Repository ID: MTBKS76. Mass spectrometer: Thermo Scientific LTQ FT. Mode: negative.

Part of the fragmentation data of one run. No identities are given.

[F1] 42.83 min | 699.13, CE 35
536.99 999
538.01 272
519.09 64

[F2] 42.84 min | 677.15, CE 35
515.00 999
515.99 247
496.90 47

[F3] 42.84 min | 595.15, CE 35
323.02 999
270.96 295
324.02 145
500.95 98
221.01 54
272.08 49
449.05 40
178.97 20

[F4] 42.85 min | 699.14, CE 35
537.04 999
538.05 267
519.03 55

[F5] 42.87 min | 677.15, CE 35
515.01 999
516.00 247
496.95 45

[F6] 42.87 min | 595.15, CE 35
323.02 999
271.02 260
324.01 168
501.06 100
449.08 39
221.14 37
272.06 34
176.93 25

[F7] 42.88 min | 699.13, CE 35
537.04 999
538.04 243
519.03 51
653.14 32

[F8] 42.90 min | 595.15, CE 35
323.00 999
270.97 268
324.00 142
501.04 92
221.08 54
272.07 49
448.96 33
177.10 21

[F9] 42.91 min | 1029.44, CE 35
985.18 999
661.35 287
967.17 128
984.44 104
983.19 62
822.97 57
966.43 49
865.23 42
643.31 38
619.37 37

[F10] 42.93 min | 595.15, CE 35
323.02 999
271.02 297
324.07 121
501.01 96
221.08 63
449.03 45
176.94 41
272.09 37
502.06 30
178.92 26

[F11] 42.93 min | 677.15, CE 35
515.02 999
516.09 248
496.95 41

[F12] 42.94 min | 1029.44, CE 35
985.11 999
661.20 336
984.50 261
982.95 159
967.06 143
865.00 102
822.77 83
643.12 66
983.61 59
678.08 41
676.98 37
619.29 35
678.99 33
966.30 28
981.32 26
601.08 25
762.91 21
912.95 21

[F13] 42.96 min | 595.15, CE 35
322.96 999
270.98 276
323.94 123
500.97 110
221.05 61
433.12 38
272.07 33
502.03 33
449.05 31
179.04 22
177.00 20

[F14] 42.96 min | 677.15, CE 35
515.00 999
516.09 255
496.94 49

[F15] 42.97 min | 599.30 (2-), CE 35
575.98 999
553.17 188
325.00 161
324.04 154
576.64 140
323.00 121
553.89 76
271.06 61
272.05 54
503.06 41
273.03 38
326.03 31
599.34 28

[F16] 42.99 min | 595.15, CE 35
322.99 999
271.01 265
324.02 143
500.95 86
433.02 55
449.06 55
221.04 45
272.01 42
177.02 27
475.05 24
179.10 21
502.01 21

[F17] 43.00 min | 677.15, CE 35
515.00 999
515.99 238
496.89 62
573.15 30

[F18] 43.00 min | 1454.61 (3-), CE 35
1434.06 999
1428.48 836
1427.53 833
1423.11 727
1433.13 659
1417.38 560
1426.59 526
1422.30 490
1416.41 456
1434.90 435
1418.73 381
1413.65 330
1429.51 306
1407.20 288
1421.47 287
1401.73 262
1425.97 257
1415.06 252
1412.73 240
1411.27 238
1405.02 220
1432.15 218

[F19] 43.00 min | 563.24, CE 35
519.09 999

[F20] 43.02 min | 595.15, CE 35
323.04 999
271.10 260
324.18 108
501.10 102
433.01 88
221.00 53
272.16 35
449.07 33
551.15 27
178.89 20

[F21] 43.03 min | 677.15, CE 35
515.03 999
516.02 205
497.00 60
573.12 37

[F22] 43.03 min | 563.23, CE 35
519.02 999
495.07 28

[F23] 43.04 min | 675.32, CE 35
573.15 999
574.30 336
657.31 236
221.01 194
262.80 189
512.96 186
630.92 181
629.00 179
595.02 172
271.13 136
411.15 133
655.27 133
629.99 118
494.95 102
658.22 85
515.00 81
628.39 75
651.71 73
592.62 65
638.85 64
631.75 63
615.36 61

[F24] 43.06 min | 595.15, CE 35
323.06 999
271.02 272
500.95 113
324.05 109
433.03 86
221.05 55
272.09 36
449.04 36
502.01 35
551.08 30
524.84 23
176.93 21

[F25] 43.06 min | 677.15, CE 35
515.03 999
516.01 253
496.93 47
573.17 46

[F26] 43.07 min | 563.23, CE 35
519.17 999

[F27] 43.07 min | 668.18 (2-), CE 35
1065.15 999
271.01 540
1066.16 526
1067.18 320
963.14 83
921.12 82
1047.03 58
272.09 50
620.80 49
922.25 45
446.96 35
964.14 33
622.92 27
965.49 24
621.75 24

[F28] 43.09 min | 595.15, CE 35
323.00 999
271.01 365
324.10 160
500.96 140
433.03 54
449.04 52
221.05 50
551.30 26
502.12 24
272.02 22

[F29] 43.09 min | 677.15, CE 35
515.04 999
516.12 231
496.91 50
573.16 29
595.01 25

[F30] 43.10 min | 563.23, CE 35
519.04 999
517.92 21
